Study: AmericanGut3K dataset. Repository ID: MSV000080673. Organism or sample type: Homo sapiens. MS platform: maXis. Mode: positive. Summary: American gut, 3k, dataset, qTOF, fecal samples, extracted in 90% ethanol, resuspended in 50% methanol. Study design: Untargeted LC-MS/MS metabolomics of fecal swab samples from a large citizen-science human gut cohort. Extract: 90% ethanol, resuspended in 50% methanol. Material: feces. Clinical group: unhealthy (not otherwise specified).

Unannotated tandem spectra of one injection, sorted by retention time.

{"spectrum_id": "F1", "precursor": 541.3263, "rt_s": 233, "peaks": [[80.0534,16],[87.0447,6],[89.0585,46],[102.0703,19],[131.0702,10],[133.0848,100],[134.0868,16],[135.0974,6],[144.0741,25],[146.0925,18],[155.0983,24],[166.0902,18],[168.1065,14],[177.1110,84],[186.1165,6],[188.1034,16],[209.0895,5],[210.1144,9],[215.1285,58],[216.1356,8],[221.1363,27],[232.1285,12],[234.1506,9],[239.1451,6],[249.1234,9],[254.1413,9],[265.1623,9],[377.2248,5],[386.2234,6],[395.2081,6],[459.3983,6],[497.2193,6],[523.3092,17],[524.3136,9],[531.7913,7],[533.2982,7]]}

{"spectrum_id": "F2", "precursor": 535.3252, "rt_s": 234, "peaks": [[80.0541,17],[80.9475,11],[87.0455,10],[89.0591,67],[102.0675,43],[107.0708,9],[117.0927,6],[124.0807,23],[133.0848,100],[134.0910,11],[146.0928,6],[155.0984,89],[159.0834,10],[164.1053,7],[168.1075,17],[177.1113,60],[190.1174,8],[191.0919,7],[199.1235,15],[219.1226,9],[219.7957,7],[221.1357,24],[251.1427,7],[265.1685,10],[298.1700,8],[393.2064,8],[407.1678,14],[417.1774,9],[422.4892,12],[487.3057,10],[491.2495,7],[494.4055,7],[503.2085,15],[503.7184,11],[532.6285,15],[533.2571,10]]}

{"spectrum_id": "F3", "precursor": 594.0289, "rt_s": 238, "peaks": [[80.0526,14],[89.0603,100],[124.0814,17],[131.0707,14],[133.0863,97],[134.0882,9],[138.9669,9],[146.0909,13],[151.1024,10],[155.0988,64],[168.1111,22],[173.1152,10],[175.0885,13],[177.1106,93],[179.1207,11],[186.1202,9],[199.1251,15],[221.1422,17],[241.8084,10],[243.1517,18],[254.1437,12],[259.1421,9],[265.1729,11],[275.1517,10],[314.8754,9],[327.1966,10],[329.6873,10],[333.6937,9],[344.2128,9],[370.1538,9],[383.1570,10],[398.2446,14],[427.7464,10],[431.1757,12],[547.3287,16],[592.3228,12]]}

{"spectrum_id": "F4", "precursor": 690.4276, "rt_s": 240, "peaks": [[89.0603,5],[133.0890,7],[197.1156,20],[215.1274,100],[259.1516,26],[260.1573,5],[289.1713,4],[303.1768,6],[353.7292,5],[364.1801,4],[402.1635,4],[551.3247,4],[571.3115,4],[583.3925,4],[591.1622,5],[592.2408,5],[655.3886,4],[656.4014,6],[657.3995,5],[661.1960,4],[673.3970,6],[688.3697,5],[690.4290,84]]}

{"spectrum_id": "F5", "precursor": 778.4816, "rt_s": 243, "peaks": [[89.0582,20],[98.0576,6],[154.0857,7],[177.1155,11],[199.1337,8],[207.1385,7],[215.1277,100],[216.1279,11],[241.1419,11],[249.0894,9],[259.1518,9],[268.1264,10],[286.1360,9],[296.1293,15],[303.1795,29],[304.1883,11],[331.1663,8],[345.1837,9],[347.2040,6],[364.2260,9],[389.1646,9],[408.1558,8],[409.2374,6],[411.2319,11],[412.0571,7],[430.0810,6],[479.7477,7],[534.6934,7],[574.7150,8],[595.3311,9],[595.6298,7],[727.5226,8],[761.4348,8],[775.3870,9],[776.3142,7],[778.4844,71]]}

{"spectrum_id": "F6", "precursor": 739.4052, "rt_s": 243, "peaks": [[87.0461,5],[133.0833,6],[186.1053,7],[195.0314,5],[205.0611,6],[210.1007,5],[215.0567,4],[216.1268,5],[227.1165,6],[232.1149,5],[235.0245,5],[267.1796,5],[283.9178,6],[285.0951,5],[308.9995,5],[373.0903,6],[434.2363,6],[505.1435,4],[515.2345,6],[529.2712,5],[543.3070,5],[547.3248,5],[550.6837,5],[551.3121,4],[606.3471,4],[614.5779,5],[631.0385,7],[658.3500,7],[676.1304,4],[679.7595,5],[715.9001,5],[736.3669,9],[736.4709,7],[737.3493,6],[737.4222,9],[739.4111,100]]}

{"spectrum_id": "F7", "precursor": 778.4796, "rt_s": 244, "peaks": [[89.0579,14],[177.1144,8],[191.0809,8],[192.1095,11],[210.1314,8],[215.1267,100],[225.0665,10],[259.1504,10],[286.1578,9],[303.1805,26],[304.1860,7],[319.1782,9],[347.2072,10],[348.2121,8],[370.0797,7],[376.1617,8],[392.1035,8],[411.2227,11],[453.2948,9],[467.2758,8],[468.2386,10],[505.3011,8],[531.2935,8],[543.2230,8],[563.4249,12],[594.3438,10],[632.3439,9],[641.0935,10],[657.3574,8],[673.3764,8],[708.9208,8],[749.6819,8],[755.8764,8],[775.4087,8],[776.4257,13],[778.4838,75]]}

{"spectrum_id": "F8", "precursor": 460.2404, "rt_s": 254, "peaks": [[95.0487,84],[119.0879,32],[157.0997,33],[170.1078,33],[173.0921,43],[185.0961,40],[199.1100,45],[209.0964,46],[219.1053,56],[223.1174,30],[225.1362,36],[227.1069,42],[231.1002,30],[235.1480,29],[239.1058,29],[253.1631,31],[265.1279,46],[275.1455,33],[285.1477,44],[295.1342,40],[299.1590,34],[311.1616,34],[345.1588,55],[359.1954,58],[363.1918,50],[405.2049,31],[407.2245,54],[413.2330,34],[423.2129,89],[424.2175,36],[439.2092,60],[440.2127,89],[441.2308,87],[442.2281,35],[443.2582,33],[460.2382,100]]}

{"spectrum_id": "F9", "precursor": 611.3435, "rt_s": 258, "peaks": [[108.0808,11],[129.0883,4],[144.0744,5],[150.0893,26],[159.1131,4],[167.9461,5],[168.1014,66],[169.1034,5],[177.0893,4],[185.0352,5],[188.1042,6],[199.1218,7],[207.7847,7],[210.1126,5],[221.1397,5],[232.1272,5],[233.1613,9],[239.1465,4],[249.1632,5],[275.1735,27],[278.1711,4],[281.9247,7],[287.1707,5],[291.1660,5],[293.1849,100],[294.1826,9],[328.1546,4],[351.9555,4],[367.1606,4],[432.3079,5],[487.1779,5],[552.5820,5],[591.3244,6],[608.3607,6],[609.3403,10],[611.3465,59]]}

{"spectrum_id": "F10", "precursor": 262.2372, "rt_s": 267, "peaks": [[87.0631,2],[88.0666,2],[118.0841,6],[119.0454,1],[119.0830,2],[122.0782,4],[138.1286,2],[143.9946,3],[157.0330,1],[196.9435,2],[214.2154,24],[214.9934,2],[227.1315,3],[237.9390,1],[243.1169,3],[245.1125,2],[247.0529,1],[259.0455,2],[262.2388,100]]}

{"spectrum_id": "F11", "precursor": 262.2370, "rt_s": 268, "peaks": [[118.0673,3],[139.1158,3],[164.9884,4],[182.0301,4],[203.0692,4],[214.2157,20],[215.2185,3],[220.0307,3],[236.0424,3],[262.2395,100]]}

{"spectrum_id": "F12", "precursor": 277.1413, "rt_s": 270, "peaks": [[105.0694,8],[109.1032,6],[149.0271,7],[181.1222,9],[184.1269,4],[199.1775,11],[210.0313,8],[211.9827,8],[212.9580,9],[215.1188,9],[227.1002,12],[229.1460,4],[229.9905,14],[238.1528,9],[241.1273,8],[252.0558,6],[253.0703,5],[262.0339,6],[277.1377,100]]}
